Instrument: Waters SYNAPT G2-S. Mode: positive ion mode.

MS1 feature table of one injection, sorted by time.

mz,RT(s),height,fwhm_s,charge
456.601,1203,3.1e2,49,-
723.516,1208,1.1e3,95,-
452.607,1208,6.5e2,156,-
780.137,1208,5.9e2,41,-
184.170,1208,4.8e2,194,-
523.306,1208,4.5e2,58,-
437.236,1208,4.1e2,41,-
359.241,1208,3.7e2,66,-
301.075,1208,3.5e2,34,-
345.739,1208,3.5e2,58,-
659.486,1208,3.4e2,41,-
402.409,1208,3.3e2,46,-
787.610,1212,8.7e2,29,-
237.159,1212,7.1e2,46,-
839.633,1212,6.3e2,44,-
789.636,1212,6.1e2,108,-
246.182,1212,5.7e2,112,-
136.063,1212,4.9e2,95,-
457.270,1212,4.9e2,34,-
239.150,1212,4.5e2,42,-
537.167,1216,2.3e3,104,-
298.346,1216,7.1e2,78,-
608.380,1216,6.8e2,36,-
693.441,1216,6.2e2,29,-
224.128,1216,6.2e2,141,-
393.209,1216,5.8e2,189,-
737.479,1216,5.1e2,78,-
342.019,1216,4.3e2,70,-
335.168,1216,4.1e2,41,-
103.076,1216,3.6e2,49,-
752.245,1220,9.2e2,24,-
388.399,1220,8.9e2,29,-
129.103,1220,7.4e2,75,-
523.471,1220,6.0e2,257,-
389.397,1220,4.4e2,83,-
334.693,1220,3.6e2,75,-
706.492,1220,3.6e2,20,-
271.151,1220,3.5e2,34,-
614.487,1220,3.1e2,20,-
409.285,1224,1.1e3,41,-
170.129,1224,8.7e2,92,-
746.553,1224,7.4e2,41,-
827.651,1224,6.6e2,111,-
365.277,1224,5.8e2,145,-
367.155,1224,5.3e2,34,-
389.252,1224,4.7e2,70,-
760.575,1224,4.4e2,54,-
705.493,1224,4.2e2,61,-
649.416,1224,3.6e2,41,-
309.217,1228,1.1e3,46,-
813.634,1228,6.7e2,34,1
454.212,1228,5.9e2,107,-
813.600,1228,4.5e2,78,-
552.502,1228,3.8e2,25,-
547.329,1228,3.7e2,32,-
212.165,1228,3.5e2,37,-
677.468,1228,3.1e2,37,-
803.644,1232,9.8e2,29,-
832.686,1232,7.6e2,95,-
213.241,1232,5.2e2,24,-
635.413,1232,5.2e2,58,-
158.154,1232,4.5e2,58,-
379.192,1232,3.8e2,25,-
331.152,1232,3.4e2,29,-
153.092,1232,2.8e2,25,-
104.108,1237,1.1e3,129,-
831.687,1237,8.1e2,20,-
241.274,1237,6.2e2,46,-
470.578,1237,4.2e2,153,-
752.234,1240,2.3e3,256,-
459.475,1240,1.9e3,248,-
696.648,1240,6.2e2,99,-
843.690,1240,5.5e2,29,-
476.302,1240,5.2e2,42,-
679.463,1240,4.1e2,42,-
328.210,1240,3.4e2,29,-
141.914,1240,3.0e2,29,-
174.091,1240,2.7e2,29,-
246.784,1245,6.3e2,248,-
262.759,1245,6.1e2,235,-
374.346,1245,4.9e2,25,-
244.787,1245,4.9e2,136,-
577.519,1245,4.8e2,49,-
685.444,1245,4.6e2,24,-
556.442,1245,4.4e2,37,-
841.649,1245,4.2e2,37,-
326.964,1245,3.9e2,34,-
752.642,1245,3.8e2,58,-
605.391,1249,6.1e2,37,-
523.299,1249,5.7e2,54,-
213.848,1249,5.4e2,298,-
479.627,1249,4.9e2,66,-
835.593,1249,4.5e2,66,-
839.643,1249,3.8e2,32,-
299.162,1249,3.7e2,53,-
844.682,1252,7.7e2,116,-
547.359,1252,6.2e2,87,-
753.238,1252,6.1e2,116,-
211.181,1252,5.2e2,58,-
731.525,1252,5.0e2,111,-
542.266,1252,3.6e2,41,-
517.336,1252,2.8e2,34,-
693.455,1257,5.7e2,58,-
523.605,1257,4.2e2,29,-
668.614,1261,1.0e3,63,-
750.558,1261,9.3e2,37,-
577.370,1261,7.9e2,202,-
792.668,1261,5.7e2,37,-
221.085,1261,5.2e2,90,-
399.359,1261,5.0e2,58,-
175.145,1261,4.6e2,71,-
290.209,1261,4.2e2,34,-
120.983,1261,3.2e2,41,-
266.197,1266,7.6e2,46,-
827.642,1266,7.5e2,46,-
561.362,1266,5.7e2,41,-
703.503,1266,5.6e2,83,-
179.036,1266,4.7e2,107,-
260.761,1266,4.4e2,190,-
824.767,1266,3.9e2,46,-
747.557,1266,3.4e2,34,-
207.188,1266,2.8e2,24,-
723.509,1269,1.5e3,87,-
371.327,1269,5.8e2,174,-
322.714,1269,5.8e2,211,-
479.281,1269,4.1e2,41,-
564.605,1269,3.7e2,112,-
103.956,1269,3.6e2,42,-
608.381,1274,5.8e2,65,-
775.608,1274,5.1e2,46,-
221.114,1274,4.5e2,37,-
751.574,1274,3.7e2,65,-
748.543,1274,3.7e2,46,-
815.648,1278,1.0e3,95,-
841.678,1278,5.5e2,37,-
805.416,1278,5.4e2,107,-
283.048,1278,5.1e2,95,-
551.496,1278,4.5e2,37,-
315.178,1278,4.5e2,49,-
457.303,1278,4.5e2,46,-
614.174,1281,7.3e2,49,-
523.604,1281,5.7e2,46,-
318.279,1281,5.6e2,46,-
188.129,1281,4.6e2,107,-
338.687,1281,4.0e2,49,-
162.901,1281,3.9e2,58,-
527.252,1281,3.7e2,37,-
270.218,1281,2.9e2,37,-
222.170,1286,1.4e3,140,-
366.160,1286,7.5e2,124,-
252.170,1286,6.9e2,102,-
789.645,1286,6.5e2,61,-
271.152,1286,5.0e2,70,-
717.356,1286,5.0e2,29,-
761.600,1286,4.8e2,41,-
523.597,1286,4.3e2,29,-
696.438,1286,4.2e2,37,-
688.525,1286,2.9e2,32,-
701.406,1290,1.4e3,32,-
437.312,1290,7.7e2,46,-
789.624,1290,7.5e2,66,-
811.593,1290,5.4e2,116,-
751.561,1290,4.3e2,20,-
621.389,1290,4.1e2,25,-
357.239,1290,4.0e2,58,-
775.588,1290,3.2e2,58,-
357.068,1295,7.9e2,58,-
520.332,1295,5.9e2,140,-
318.719,1295,5.8e2,231,-
830.658,1295,4.7e2,25,-
773.575,1295,4.7e2,148,-
328.210,1295,4.5e2,22,-
498.239,1295,3.9e2,58,-
431.391,1295,3.8e2,66,-
617.440,1295,3.0e2,37,-
629.313,1298,1.0e3,231,-
312.362,1298,9.1e2,41,-
567.330,1298,5.7e2,156,-
527.245,1298,5.5e2,140,-
733.538,1298,5.2e2,32,-
761.381,1298,4.6e2,46,-
335.343,1298,3.8e2,37,-
503.304,1298,3.7e2,24,-
239.149,1298,3.3e2,75,-
547.327,1298,3.2e2,53,-
787.621,1303,7.1e2,75,-
809.542,1303,6.2e2,37,-
611.357,1303,5.5e2,248,-
760.597,1303,5.1e2,58,-
454.604,1303,5.0e2,99,-
591.390,1303,4.6e2,119,-
283.266,1303,4.6e2,46,-
775.622,1303,4.5e2,46,-
441.298,1303,4.3e2,37,-
379.194,1303,4.2e2,58,-
600.464,1303,3.1e2,54,-
571.270,1303,2.8e2,25,-
837.606,1307,5.6e2,95,-
298.347,1307,5.3e2,102,-
512.414,1307,4.9e2,63,-
